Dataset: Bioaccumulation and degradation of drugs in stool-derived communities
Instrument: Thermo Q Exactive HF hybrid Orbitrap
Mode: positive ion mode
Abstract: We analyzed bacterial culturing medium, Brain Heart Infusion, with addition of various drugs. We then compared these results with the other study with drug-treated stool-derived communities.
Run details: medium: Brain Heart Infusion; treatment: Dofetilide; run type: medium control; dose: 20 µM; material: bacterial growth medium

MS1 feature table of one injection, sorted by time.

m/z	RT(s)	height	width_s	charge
536.166	22	1.2e6	2	1
433.819	22	9.3e5	3	-
201.991	22	7.7e5	4	-
663.455	22	7.2e5	2	1
537.536	22	3.4e5	3	-
124.087	22	3.2e6	3	-
488.194	22	1.9e6	2	-
119.086	22	8.1e5	2	-
475.310	22	5.9e5	2	-
228.008	22	5.2e5	7	-
279.159	22	4.8e5	3	-
207.124	22	4.8e5	4	-
313.929	22	4.7e5	3	-
614.464	23	2.3e6	2	1
605.392	23	1.8e6	2	1
374.254	23	6.2e5	2	-
325.201	23	5.6e5	2	-
96.310	23	5.0e5	2	-
403.291	23	3.7e5	2	-
630.459	23	3.5e5	2	-
351.235	23	4.1e6	2	1
338.342	23	2.2e6	2	1
87.044	23	1.9e6	2	-
205.144	23	1.8e6	2	-
358.201	23	1.5e6	2	-
602.427	23	6.7e5	1	-
460.311	23	6.3e5	2	-
158.154	23	4.6e5	5	-
585.401	23	4.6e5	2	-
181.015	23	4.1e5	8	-
213.148	23	3.8e5	2	-
559.166	23	2.9e6	2	1
600.192	23	2.7e6	3	1
179.154	23	2.1e6	2	-
213.139	23	1.9e6	2	-
220.170	23	1.1e6	2	-
380.337	23	9.3e5	2	-
393.220	23	5.8e5	2	-
336.311	23	5.4e5	2	-
163.075	23	5.0e5	2	-
188.128	23	4.9e5	3	-
182.022	23	3.3e5	4	-
459.241	24	4.6e6	2	1
359.316	24	2.1e6	2	1
130.050	24	2.1e6	2	-
592.390	24	1.7e6	2	-
500.267	24	1.5e6	2	-
248.148	24	1.5e6	2	-
454.262	24	1.4e6	2	-
174.953	24	1.2e6	2	-
217.107	24	9.1e5	2	-
175.119	24	8.9e5	5	-
199.975	24	8.6e5	2	-
165.139	24	7.7e5	2	-
239.128	24	7.2e5	3	-
131.930	24	4.7e5	2	-
211.087	24	4.6e6	2	1
431.209	24	4.6e6	2	1
331.285	24	4.3e6	2	1
172.956	24	4.2e6	2	-
572.161	24	2.5e6	2	1
234.132	24	2.0e6	2	-
369.246	24	1.6e6	2	1
426.230	24	1.6e6	2	-
250.165	24	1.5e6	2	-
135.092	24	1.4e6	3	-
472.236	24	1.2e6	2	-
64.016	24	9.7e5	2	-
391.292	24	9.5e5	2	-
313.274	24	9.1e5	2	-
147.113	24	8.9e5	5	-
151.123	24	8.3e5	2	-
178.123	24	8.1e5	2	-
376.342	24	7.6e5	3	-
183.985	24	4.8e5	2	-
327.253	25	4.5e6	2	-
355.285	25	3.3e6	2	-
345.264	25	3.1e6	2	-
453.168	25	2.9e6	1	-
373.295	25	2.9e6	2	-
531.134	25	2.8e6	2	1
207.086	25	1.5e6	2	-
348.311	25	1.5e6	2	-
226.012	25	1.2e6	6	-
401.240	25	1.0e6	2	-
164.107	25	8.7e5	3	-
150.091	25	8.3e5	3	-
119.086	25	3.7e6	2	-
151.075	25	3.0e6	2	-
311.185	25	2.9e6	2	-
149.117	25	2.0e6	1	-
281.138	25	1.5e6	2	-
146.060	25	1.5e6	1	-
133.065	25	1.2e6	3	-
209.165	25	1.1e6	1	-
228.196	25	1.0e6	2	-
236.128	25	8.7e5	2	-
91.055	25	8.5e5	2	-
322.212	25	8.0e5	1	-
135.081	25	7.9e5	1	-
262.075	25	7.5e5	2	-
306.218	25	6.4e5	2	-
240.123	25	6.0e5	2	-
186.149	25	5.6e5	5	-
200.165	25	5.2e5	5	-
299.233	25	4.4e5	3	-
246.170	25	4.3e5	2	-
193.170	25	4.4e6	1	-
227.175	25	3.7e6	2	-
181.134	25	3.4e6	2	-
138.091	25	2.9e6	2	-
231.093	25	2.7e6	1	-
207.186	25	2.5e6	1	-
170.118	25	2.0e6	2	-
138.055	25	2.0e6	7	-
95.061	25	1.9e6	2	-
368.127	25	1.7e6	1	-
422.348	25	1.7e6	2	-
184.133	25	1.5e6	2	-
241.170	25	1.4e6	1	-
267.171	25	1.4e6	2	-
195.149	25	1.4e6	2	-
218.118	25	1.3e6	1	-
102.092	25	1.3e6	2	-
112.018	25	1.3e6	2	-
166.123	25	1.2e6	2	-
230.118	25	1.2e6	2	-
251.185	25	1.2e6	3	-
182.118	25	1.2e6	3	-
140.071	25	1.1e6	3	-
223.144	25	1.1e6	2	-
305.218	25	1.1e6	1	-
215.118	25	1.1e6	2	-
194.118	25	9.4e5	2	-
174.091	25	8.8e5	2	-
418.234	25	8.6e5	1	-
242.284	25	7.4e5	1	-
148.076	25	7.2e5	2	-
135.102	25	7.1e5	2	-
116.107	25	7.1e5	2	-
311.069	25	7.1e5	2	-
200.107	25	6.7e5	1	-
224.128	25	6.6e5	2	-
248.140	25	6.4e5	1	-
208.133	25	6.4e5	2	-
177.102	25	6.3e5	4	-
148.061	25	6.1e5	8	-
97.065	25	5.9e5	3	-
243.149	25	5.9e5	2	-
206.081	25	5.8e5	2	-
308.197	25	5.8e5	1	-
205.097	25	5.6e5	2	-
262.164	25	5.2e5	1	-
250.155	25	5.1e5	1	-
246.113	25	5.0e5	2	-
185.092	25	4.8e5	3	-
172.133	25	4.8e5	4	-
179.082	25	4.5e5	4	-
196.048	25	3.8e5	6	-
114.066	25	3.7e5	8	-
101.060	25	3.6e5	2	-
203.118	25	3.6e5	2	-
305.900	26	4.6e6	2	-
231.113	26	3.9e6	2	-
213.160	26	3.3e6	1	-
111.021	26	3.3e6	2	-
116.144	26	2.8e6	2	-
430.201	26	2.7e6	2	-
210.113	26	2.5e6	6	1
326.920	26	2.5e6	2	-
110.522	26	2.3e6	2	-
224.012	26	2.3e6	6	-
393.122	26	2.0e6	2	-
207.113	26	1.9e6	2	-
179.118	26	1.8e6	2	-
193.134	26	1.8e6	2	-
356.255	26	1.6e6	1	-
178.086	26	1.6e6	2	-
102.055	26	1.6e6	2	-
256.159	26	1.6e6	1	-
453.308	26	1.5e6	2	-
274.274	26	1.5e6	1	-
261.160	26	1.5e6	2	-
433.820	26	1.4e6	1	-
227.154	26	1.4e6	1	-
285.894	26	1.4e6	2	-
359.819	26	1.4e6	2	-
253.155	26	1.4e6	2	-
130.159	26	1.3e6	2	-
342.182	26	1.3e6	1	-
196.133	26	1.3e6	2	-
354.111	26	1.3e6	2	-
166.098	26	1.2e6	2	-
301.212	26	1.2e6	1	-
65.006	26	1.2e6	2	-
169.977	26	1.1e6	6	-
219.113	26	1.1e6	2	-
405.824	26	1.0e6	1	-
136.076	26	1.0e6	4	-
196.097	26	1.0e6	9	-
202.144	26	1.0e6	1	-
354.239	26	9.9e5	2	-
212.141	26	9.6e5	2	-
246.863	26	9.3e5	2	-
183.149	26	9.2e5	3	-
219.175	26	8.9e5	1	-
241.097	26	8.7e5	1	-
350.100	26	8.7e5	2	-
247.144	26	8.4e5	2	-
332.911	26	8.3e5	2	-
173.092	26	8.3e5	1	-
135.084	26	8.0e5	1	-
327.918	26	7.9e5	2	-
83.061	26	7.9e5	3	-
122.060	26	7.8e5	2	-
317.208	26	7.7e5	1	-
235.086	26	7.5e5	1	-
169.134	26	7.2e5	2	-
221.129	26	6.8e5	2	-
201.102	26	6.7e5	1	-
208.097	26	6.7e5	4	-
127.039	26	6.6e5	2	-
237.123	26	6.5e5	3	-
186.091	26	6.4e5	2	-
505.750	26	6.2e5	2	-
193.097	26	6.1e5	4	-
257.129	26	5.6e5	2	-
141.066	26	5.6e5	2	-
176.071	26	5.5e5	1	-
160.097	26	5.5e5	2	-
182.939	26	5.3e5	7	-
407.824	26	5.3e5	2	-
107.518	26	5.3e5	1	-
384.213	26	5.1e5	1	-
283.165	26	5.0e5	3	-
307.900	26	4.9e5	2	-
361.085	26	4.9e5	2	-
286.892	26	4.8e5	4	-
252.171	26	4.6e5	2	-
154.123	26	4.6e5	3	-
163.087	26	4.5e5	9	-
205.017	26	4.4e5	3	-
253.191	26	4.4e5	2	-
106.050	26	4.4e5	13	-
233.129	26	4.3e5	2	-
92.037	26	4.2e5	11	-
194.081	26	3.9e5	4	-
216.102	26	3.8e5	3	-
236.139	26	3.7e5	2	-
235.108	26	3.7e5	2	-
76.040	26	3.5e5	8	-
386.080	26	2.5e6	4	1
158.081	26	1.7e6	9	-
88.076	26	8.8e5	6	-
191.118	26	8.0e5	3	-
190.086	26	7.5e5	2	-
126.055	26	5.5e5	7	-
427.106	26	5.3e5	5	-
175.087	26	4.9e5	3	-
94.066	26	4.6e5	3	-
124.040	26	4.5e5	7	-
189.102	26	4.5e5	2	-
142.123	26	4.1e5	13	-
183.113	27	3.6e6	3	-
311.197	27	9.7e5	2	-
186.113	27	8.9e5	3	-
61.282	27	8.5e5	2	-
91.022	27	8.3e5	2	-
146.081	27	8.0e5	2	-
107.053	27	6.2e5	3	-
358.177	27	5.8e5	4	-
61.283	27	5.4e5	1	-
169.061	27	5.3e5	2	-
384.064	27	4.1e5	7	-
87.100	27	3.9e5	11	-
246.126	27	3.8e5	3	-
326.047	27	3.6e5	6	-
335.160	27	3.4e5	3	-
192.113	27	7.1e5	7	-
160.076	27	6.8e5	3	-
306.121	27	5.4e5	2	-
187.108	27	4.2e5	7	-
327.030	27	4.1e5	3	-
119.061	27	3.8e5	3	-
188.093	27	3.3e6	3	1
90.055	27	3.0e6	14	-
124.076	27	2.0e6	3	-
370.052	27	1.9e6	4	-
133.076	27	1.6e6	2	-
188.074	27	1.4e6	7	-
108.081	27	1.2e6	2	-
379.106	27	9.9e5	4	-
300.171	27	9.1e5	3	-
127.087	27	5.8e5	3	-
119.090	27	5.4e5	14	-
174.076	27	3.8e5	6	-
114.092	28	4.6e6	6	-
122.097	28	4.4e6	4	1
96.045	28	3.4e6	1	1
220.145	28	2.4e6	7	1
151.087	28	1.7e6	8	-
385.926	28	1.6e6	4	1
130.086	28	1.1e6	10	-
140.107	28	8.5e5	2	-
104.071	28	7.5e5	13	-
286.155	28	6.5e5	3	-
268.051	28	5.4e5	2	-
190.119	28	5.1e5	2	-
318.887	28	4.5e5	3	-
360.023	28	4.5e5	2	-
410.171	28	4.0e5	3	-
325.125	28	3.5e5	4	-
123.056	28	3.5e5	6	-
162.066	28	4.2e6	6	-
128.071	28	2.6e6	9	-
239.995	28	2.5e6	5	-
326.080	28	1.7e6	6	-
120.045	28	1.6e6	2	-
233.103	28	1.6e6	6	-
61.040	28	1.1e6	8	-
201.991	28	7.9e5	5	-
120.066	28	7.3e5	13	-
215.139	28	5.1e5	8	-
427.063	28	4.9e5	2	-
150.058	28	4.9e5	14	-
336.085	28	4.8e5	5	-
74.061	28	4.6e5	7	-
281.022	28	2.7e6	5	1
255.077	28	2.6e6	2	-
201.124	28	1.1e6	2	-
192.102	28	9.1e5	9	-
171.149	28	8.2e5	14	-
147.092	28	5.1e5	2	-
147.984	28	4.3e5	6	-
195.157	28	3.4e5	6	-
317.207	29	8.0e5	2	-
354.239	29	1.6e6	2	-
194.129	29	1.2e6	7	-
315.192	29	1.1e6	2	-
327.191	29	1.1e6	3	-
228.123	29	1.0e6	4	-
230.175	29	8.0e5	2	-
239.012	29	5.4e5	4	-
338.342	29	4.5e5	7	-
442.984	29	3.8e5	3	-
140.090	30	2.7e6	5	-
231.117	30	2.1e6	7	-
301.176	30	1.7e6	2	-
133.105	30	9.7e5	14	-
216.160	30	7.6e5	2	-
170.081	30	6.7e5	8	-
156.066	30	5.1e5	6	-
158.154	30	4.7e5	6	-
163.070	30	4.3e5	5	-
680.481	30	4.1e5	7	-
197.001	30	4.0e6	2	-
155.974	30	1.3e6	2	-
303.043	30	1.1e6	3	-
199.001	30	9.1e5	3	-
214.107	30	7.3e5	6	-
297.053	30	6.6e5	6	-
110.522	30	6.0e5	4	-
173.985	30	5.2e5	2	-
207.124	30	4.6e5	6	-
262.108	30	3.7e5	3	-
111.021	30	1.4e6	6	-
199.189	30	1.2e6	14	-
215.085	30	1.2e6	7	-
340.223	30	1.1e6	3	-
264.160	30	6.8e5	3	-
126.092	30	6.8e5	11	-
407.947	30	4.7e5	2	-
305.186	30	4.3e5	4	-
321.181	30	4.3e5	4	-
214.144	30	4.0e5	3	-
565.567	30	3.8e5	6	-
156.138	30	3.6e5	4	-
182.976	30	3.4e5	4	-
164.071	31	2.6e6	7	-
144.102	31	2.1e6	5	-
194.154	31	1.9e6	117	-
206.129	31	9.0e5	6	-
384.347	31	5.9e5	7	-
124.087	31	3.6e6	6	-
121.076	31	1.9e6	5	-
271.202	31	1.7e6	4	-
120.081	31	1.3e6	9	-
209.129	31	1.1e6	10	-
89.507	31	1.1e6	4	-
158.118	31	1.0e6	7	-
326.208	31	7.4e5	3	-
287.160	31	6.9e5	3	-
112.018	31	6.5e5	4	-
257.186	32	3.9e6	3	1
356.255	32	3.5e6	3	1
155.082	32	2.2e6	5	-
185.129	32	1.8e6	4	-
239.139	32	1.1e6	4	-
172.097	32	1.1e6	5	-
299.160	32	7.8e5	3	-
